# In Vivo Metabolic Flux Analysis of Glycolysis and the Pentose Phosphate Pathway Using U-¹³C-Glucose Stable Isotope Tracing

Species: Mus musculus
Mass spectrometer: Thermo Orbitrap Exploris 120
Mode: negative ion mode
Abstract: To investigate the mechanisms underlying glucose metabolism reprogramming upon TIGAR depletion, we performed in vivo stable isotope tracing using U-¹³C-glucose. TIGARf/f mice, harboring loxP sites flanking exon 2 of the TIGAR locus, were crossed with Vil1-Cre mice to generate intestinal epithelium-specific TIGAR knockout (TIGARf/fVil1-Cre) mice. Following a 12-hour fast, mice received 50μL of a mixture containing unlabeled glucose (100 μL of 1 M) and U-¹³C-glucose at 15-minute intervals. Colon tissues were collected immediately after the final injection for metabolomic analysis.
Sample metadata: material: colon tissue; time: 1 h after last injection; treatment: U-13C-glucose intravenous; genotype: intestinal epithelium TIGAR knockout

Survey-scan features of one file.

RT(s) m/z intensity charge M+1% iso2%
28 171.1390 1.9e6 1 13 -
28 221.1547 1.3e6 1 17 -
28 585.3868 7.4e5 - - -
28 135.0452 6.8e5 - - -
28 93.0094 6.5e5 - - -
28 512.3077 5.7e5 - - -
28 888.5685 4.9e5 - - -
28 787.5323 4.5e5 - - -
28 862.5538 3.9e5 - - -
28 882.5234 3.8e5 - - -
28 245.0125 3.7e5 - - -
28 260.1438 3.2e5 - - -
28 632.3931 2.8e5 - - -
28 433.3323 2.7e5 - - -
28 557.2776 2.7e5 - - -
28 777.5837 2.7e5 - - -
28 214.1448 2.6e5 - - -
28 472.2187 2.4e5 - - -
28 510.3471 2.4e5 - - -
29 230.9969 9.5e5 - - -
29 566.3660 8.3e5 1 36 -
29 596.3932 6.5e5 1 32 -
29 151.0401 4.1e5 - - -
29 534.2921 3.3e5 - - -
29 344.2442 2.6e5 - - -
29 664.3811 2.5e5 - - -
29 239.1653 2.0e6 1 18 -
29 789.5480 7.8e5 - - -
29 626.3465 7.0e5 1 32 -
29 227.1652 2.5e5 - - -
29 606.3778 1.6e6 - - -
29 563.3466 1.4e6 1 40 -
29 604.3624 1.3e6 1 31 -
29 786.5290 1.0e6 - - -
29 833.5181 9.3e5 - - -
29 315.2541 5.8e5 - - -
29 881.5182 5.1e5 - - -
29 776.5809 4.7e5 - - -
29 760.5134 4.2e5 1 61 -
29 594.3776 3.2e5 - - -
29 72.9931 2.5e5 - - -
29 501.3219 2.4e5 - - -
29 889.5718 2.4e5 - - -
30 531.2726 1.6e6 1 44 -
30 566.3827 1.4e6 1 35 -
30 368.1052 9.5e5 - - -
30 300.1024 8.8e5 - - -
30 414.2133 7.6e5 - - -
30 861.5492 6.4e5 - - -
30 395.1241 5.7e5 - - -
30 807.5027 4.8e5 1 72 -
30 457.3324 4.3e5 1 36 -
30 518.3616 2.9e5 - - -
30 138.5873 2.6e5 - - -
30 303.2269 2.1e5 - - -
30 225.1496 2.1e5 - - -
30 602.3462 2.1e6 1 36 -
30 533.2885 1.2e6 - - -
30 478.2577 5.8e5 - - -
30 1049.6780 5.6e5 - - -
30 487.2861 4.7e5 - - -
30 558.3234 3.4e5 - - -
30 486.2978 2.4e5 - - -
30 220.1013 1.6e6 - - -
30 333.2072 1.5e6 - - -
30 269.1395 1.0e6 - - -
30 534.3565 8.7e5 1 36 -
30 497.2884 8.6e5 - - -
30 566.3460 8.4e5 - - -
30 532.3409 8.1e5 - - -
30 490.3304 7.4e5 1 40 -
30 539.3548 6.7e5 - - -
30 556.3265 4.7e5 - - -
30 559.3043 4.5e5 - - -
30 488.3144 4.4e5 - - -
30 561.3309 4.2e5 - - -
30 291.1384 3.6e5 - - -
30 255.0524 3.5e5 - - -
30 247.1122 3.4e5 - - -
30 501.3003 2.8e5 - - -
30 215.1652 1.0e6 - - -
30 473.3273 5.4e5 - - -
30 237.1496 3.4e5 - - -
30 120.0316 2.8e5 - - -
30 257.1396 2.8e5 - - -
30 135.8948 2.2e5 - - -
31 213.1495 1.8e6 - - -
31 528.3095 6.6e5 - - -
31 494.3252 6.4e5 1 39 -
31 169.1233 2.7e5 - - -
31 415.2166 2.2e5 - - -
31 569.3659 1.1e6 - - -
31 469.2570 4.7e5 - - -
31 285.2071 3.1e5 - - -
31 138.5876 3.0e5 - - -
31 489.2927 2.8e5 - - -
31 533.3444 2.5e5 - - -
31 486.2830 1.7e6 - - -
31 716.3529 5.7e5 - - -
31 562.2244 5.3e5 1 32 -
31 369.2141 5.0e5 - - -
31 297.1344 4.2e5 - - -
31 525.2819 4.2e5 - - -
31 530.3256 3.5e5 - - -
31 405.1910 3.3e5 - - -
31 567.3500 2.6e5 - - -
31 606.9015 2.1e5 - - -
31 481.2572 1.8e6 1 26 -
31 931.6156 1.1e6 1 57 -
31 690.3372 8.7e5 - - -
31 277.1227 6.3e5 - - -
31 734.3635 5.4e5 - - -
31 253.0466 4.9e5 - - -
31 999.6418 4.1e5 - - -
31 405.1431 3.7e5 - - -
31 505.2570 3.5e5 - - -
31 1021.6470 3.3e5 - - -
31 129.0557 3.0e5 - - -
31 527.2984 2.3e5 - - -
32 957.6308 7.7e5 1 42 -
32 536.2085 6.6e5 1 45 -
32 732.3479 6.5e5 - - -
32 448.2832 4.0e5 - - -
32 492.3460 3.9e5 - - -
32 432.2099 2.7e5 - - -
32 531.3050 2.7e5 - - -
32 524.2786 2.0e6 - - -
32 973.6260 1.8e6 1 50 -
32 975.6414 1.5e6 1 46 17
32 502.2940 1.4e6 1 29 14
32 466.3302 1.2e6 1 29 -
32 274.1119 1.1e6 - - -
32 578.2192 9.9e5 1 30 -
32 360.1962 9.0e5 - - -
32 535.3154 7.2e5 - - -
32 580.2352 6.4e5 1 37 -
32 211.1339 6.2e5 - - -
32 1001.6569 5.2e5 1 75 -
32 971.6105 5.2e5 - - -
32 134.0471 4.6e5 - - -
32 917.5997 3.7e5 - - -
32 435.2517 3.7e5 - - -
32 111.0088 2.8e5 - - -
32 281.1395 2.6e5 - - -
32 85.0295 2.5e5 - - -
32 523.3156 2.2e5 - - -
32 471.3117 1.6e6 1 34 -
32 422.2676 1.4e6 - - -
32 570.3411 1.1e6 1 21 -
32 143.1078 1.1e6 - - -
32 947.6106 1.0e6 1 62 -
32 187.1339 9.8e5 1 17 -
32 565.3021 9.7e5 - - -
32 408.2521 8.8e5 - - -
32 434.2675 8.7e5 1 24 39
32 353.2334 8.2e5 - - -
32 129.0194 7.4e5 - - -
32 499.2675 6.8e5 - - -
32 301.1227 6.1e5 - - -
32 429.2969 5.9e5 - - -
32 329.2335 5.8e5 - - -
32 598.3722 5.6e5 - - -
32 914.6490 5.5e5 1 53 -
32 202.0543 5.4e5 - - -
32 492.3095 5.2e5 - - -
32 99.0087 5.0e5 - - -
32 233.0964 4.9e5 - - -
32 509.2997 4.8e5 - - -
32 959.6448 4.7e5 1 79 -
32 199.1340 4.4e5 - - -
32 334.2105 4.1e5 - - -
32 945.5945 4.0e5 1 49 -
32 513.2025 3.6e5 - - -
32 959.6099 3.5e5 - - -
32 931.5806 3.5e5 - - -
32 71.0138 3.3e5 - - -
32 957.5957 3.3e5 - - -
32 961.6248 3.3e5 - - -
32 933.5941 2.9e5 - - -
32 943.6149 2.9e5 - - -
32 287.2228 2.7e5 - - -
32 512.3357 2.6e5 - - -
32 387.2539 2.3e5 - - -
32 508.3304 2.3e5 - - -
33 351.2176 2.0e6 1 23 -
33 886.6175 1.9e6 1 58 -
33 221.0819 1.4e6 - - -
33 315.1966 1.1e6 1 23 -
33 165.0921 7.5e5 - - -
33 551.2547 7.4e5 - - -
33 550.3152 5.9e5 - - -
33 415.2814 5.4e5 - - -
33 438.2627 5.2e5 - - -
33 177.0921 5.0e5 - - -
33 233.1183 4.4e5 - - -
33 828.5759 3.8e5 1 57 -
33 915.5839 3.7e5 1 61 -
33 79.9573 3.7e5 - - -
33 369.2283 3.5e5 - - -
33 872.6012 3.4e5 1 58 -
